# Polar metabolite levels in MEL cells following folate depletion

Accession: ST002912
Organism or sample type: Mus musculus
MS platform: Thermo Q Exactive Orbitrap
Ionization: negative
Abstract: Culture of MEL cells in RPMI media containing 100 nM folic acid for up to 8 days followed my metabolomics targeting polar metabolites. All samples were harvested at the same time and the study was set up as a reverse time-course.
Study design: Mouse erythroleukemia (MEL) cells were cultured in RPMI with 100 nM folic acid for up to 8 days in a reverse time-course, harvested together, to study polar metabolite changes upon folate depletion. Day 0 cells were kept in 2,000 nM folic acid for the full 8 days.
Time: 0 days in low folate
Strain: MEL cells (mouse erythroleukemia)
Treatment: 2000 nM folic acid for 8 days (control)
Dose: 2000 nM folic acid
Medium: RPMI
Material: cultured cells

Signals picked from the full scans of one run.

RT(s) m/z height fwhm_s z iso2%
120 191.108 5.1e4 11 - -
120 133.015 4.2e4 7 - -
121 528.296 2.1e5 16 1 -
121 177.093 1.6e5 9 - -
121 155.072 1.2e5 42 - -
121 199.135 1.1e5 23 - -
121 214.182 1.1e5 7 - -
121 958.526 7.3e4 22 2 -
121 438.301 4.7e4 13 - -
121 223.098 4.3e4 12 - -
123 283.192 4.2e5 12 1 -
123 240.161 4.1e5 10 1 -
123 199.044 1.6e5 7 - -
123 211.098 1.4e5 27 - -
123 173.119 1.3e5 20 - -
123 225.114 4.9e4 14 - -
124 239.093 3.0e5 12 - -
124 509.299 1.8e5 14 1 -
124 169.124 1.6e5 14 - -
124 341.282 1.6e5 13 - -
124 155.108 1.3e5 20 - -
124 178.067 9.8e4 12 - -
124 227.108 7.6e4 12 - -
124 163.077 7.5e4 14 - -
124 283.120 5.9e4 14 - -
124 807.565 5.7e4 26 - -
124 170.119 5.1e4 52 - -
125 141.093 3.0e5 10 - -
125 89.043 2.4e5 9 - -
125 139.077 1.4e5 9 - -
125 244.096 1.3e5 6 - -
125 303.139 1.0e5 7 - -
125 256.102 9.0e4 12 - -
125 425.233 8.8e4 10 - -
125 343.214 5.5e4 9 - -
125 287.151 4.7e4 14 - -
127 151.113 4.7e5 9 - -
127 188.076 1.1e5 6 - -
127 257.104 1.0e5 12 - -
127 277.157 1.0e5 7 - -
127 258.030 9.0e4 14 - -
127 167.108 8.2e4 20 - -
127 273.099 7.3e4 10 - -
127 145.124 6.5e4 9 - -
127 136.041 6.1e4 152 - -
127 201.150 4.9e4 6 - -
128 232.925 1.6e5 9 - -
128 185.119 1.5e5 24 - -
128 269.177 1.0e5 12 - -
128 524.245 9.8e4 9 - -
128 113.061 9.4e4 25 - -
128 238.109 9.2e4 26 - -
128 83.014 9.0e4 23 - -
128 298.276 8.6e4 19 - -
128 315.146 5.0e4 13 - -
128 292.193 4.9e4 218 - -
128 182.989 4.6e4 14 - -
128 206.950 4.4e4 10 - -
130 171.103 5.3e5 13 - -
130 215.111 4.4e5 6 - -
130 481.267 4.1e5 12 1 -
130 228.161 2.7e5 7 - -
130 243.172 2.6e5 9 - -
130 170.029 2.6e5 9 - -
130 199.770 1.8e5 7 - -
130 360.241 1.6e5 7 - -
130 431.231 1.2e5 7 - -
130 229.109 1.2e5 9 - -
130 213.114 1.1e5 10 - -
130 159.085 1.0e5 6 - -
130 136.949 5.0e4 22 - -
131 111.045 4.0e5 6 - -
131 344.037 3.8e5 7 2 -
131 127.077 3.6e5 6 - -
131 300.159 2.3e5 6 - -
131 183.103 2.1e5 9 - -
131 255.065 2.1e5 6 - -
131 301.159 1.9e5 7 - -
131 145.087 1.8e5 6 - -
131 237.078 1.7e5 6 - -
131 179.036 1.7e5 9 - -
131 227.093 1.7e5 7 - -
131 243.088 1.7e5 7 - -
131 199.098 1.6e5 17 - -
131 159.103 1.6e5 10 - -
131 238.129 1.6e5 17 - -
131 192.043 1.5e5 4 - -
131 187.135 1.4e5 13 - -
131 339.141 1.4e5 7 - -
131 187.098 1.3e5 12 - -
131 376.228 1.2e5 9 - -
131 175.098 1.2e5 6 - -
131 152.535 1.1e5 9 - -
131 285.127 1.1e5 6 - -
131 514.675 1.1e5 10 - -
131 257.140 1.1e5 23 - -
131 243.124 9.7e4 30 - -
131 487.651 9.2e4 6 2 -
131 201.078 8.9e4 44 - -
131 501.667 8.4e4 10 2 -
131 197.083 8.2e4 13 - -
131 165.093 8.2e4 20 - -
131 273.135 8.0e4 26 - -
131 338.133 7.2e4 9 - -
131 350.212 7.0e4 6 - -
131 196.026 6.5e4 36 - -
131 78.959 6.0e4 13 - -
131 255.161 6.0e4 10 - -
131 79.957 5.6e4 13 - -
131 229.145 5.6e4 29 - -
131 223.029 5.3e4 13 - -
131 255.088 5.1e4 16 - -
131 301.130 4.9e4 10 - -
131 83.025 4.7e4 70 - -
131 229.073 4.7e4 13 - -
131 167.072 4.5e4 26 - -
131 152.072 4.4e4 12 - -
131 141.056 4.0e4 51 - -
133 216.071 4.6e5 6 - -
133 207.013 4.0e5 15 - -
133 132.057 2.2e5 4 - -
133 381.125 2.1e5 6 - -
133 215.093 2.1e5 7 - -
133 106.041 1.9e5 13 - -
133 236.094 1.8e5 4 - -
133 107.037 1.7e5 4 - -
133 149.061 1.6e5 4 - -
133 169.088 1.2e5 36 - -
133 261.135 1.1e5 6 - -
133 213.078 1.0e5 23 - -
133 121.052 9.7e4 4 - -
133 293.151 9.6e4 9 - -
133 643.322 9.2e4 6 - -
133 217.109 6.3e4 17 - -
133 194.083 6.3e4 16 - -
133 100.041 5.3e4 66 - -
133 306.078 4.7e4 35 - -
133 226.109 3.6e4 63 - -
134 243.161 5.3e4 13 - -
134 780.579 3.4e4 26 - -
136 615.292 4.5e4 19 - -
136 892.579 3.6e4 12 - -
137 135.046 1.3e5 36 - -
137 125.900 6.7e4 27 - -
137 129.061 5.8e4 15 - -
137 244.014 5.3e4 22 - -
138 146.025 5.5e4 17 - -
138 143.916 4.7e4 47 - -
138 127.898 3.4e4 25 - -
138 688.498 3.2e4 15 - -
140 199.062 6.0e4 63 - -
141 131.060 6.5e4 19 - -
141 225.162 3.4e4 23 - -
141 144.046 3.2e4 6 - -
141 170.102 3.2e4 15 - -
141 152.036 2.7e4 19 - -
141 215.057 2.6e4 47 - -
143 193.109 5.3e4 19 - -
143 120.973 5.2e4 80 - -
143 197.050 4.0e4 10 - -
144 170.083 6.0e4 96 - -
144 873.677 4.0e4 86 - -
144 225.078 2.5e4 20 - -
144 154.015 2.4e4 17 - -
146 203.003 9.7e4 9 - -
146 959.027 4.2e4 32 - -
146 750.551 3.7e4 36 - -
146 726.549 2.8e4 22 - -
146 174.955 2.7e4 6 - -
146 874.626 2.7e4 16 - -
147 112.986 3.5e5 15 - -
147 199.008 2.4e5 16 - -
147 213.964 1.3e5 12 - -
147 172.098 7.4e4 36 - -
147 140.072 3.6e4 91 - -
149 202.055 5.1e4 29 - -
150 168.031 3.5e4 12 - -
150 156.953 3.1e4 137 - -
152 137.025 8.9e4 16 - -
152 164.036 7.4e4 17 - -
152 179.012 6.2e4 10 - -
152 172.992 6.1e4 10 - -
152 125.901 5.3e4 15 - -
152 211.062 4.8e4 12 - -
152 830.597 4.3e4 47 - -
152 214.073 3.7e4 9 - -
152 126.020 3.0e4 29 - -
153 151.041 2.5e5 13 - -
153 138.020 1.4e5 15 - -
153 136.017 3.7e4 9 - -
153 193.088 3.0e4 66 - -
154 165.056 2.6e4 19 - -
154 263.166 2.6e4 15 - -
154 180.016 2.4e4 23 - -
156 92.022 2.0e5 12 - -
156 74.991 1.8e5 12 - -
156 180.034 4.7e4 23 - -
156 93.002 4.5e4 12 - -
156 275.168 2.7e4 32 - -
156 139.077 2.4e4 12 - -
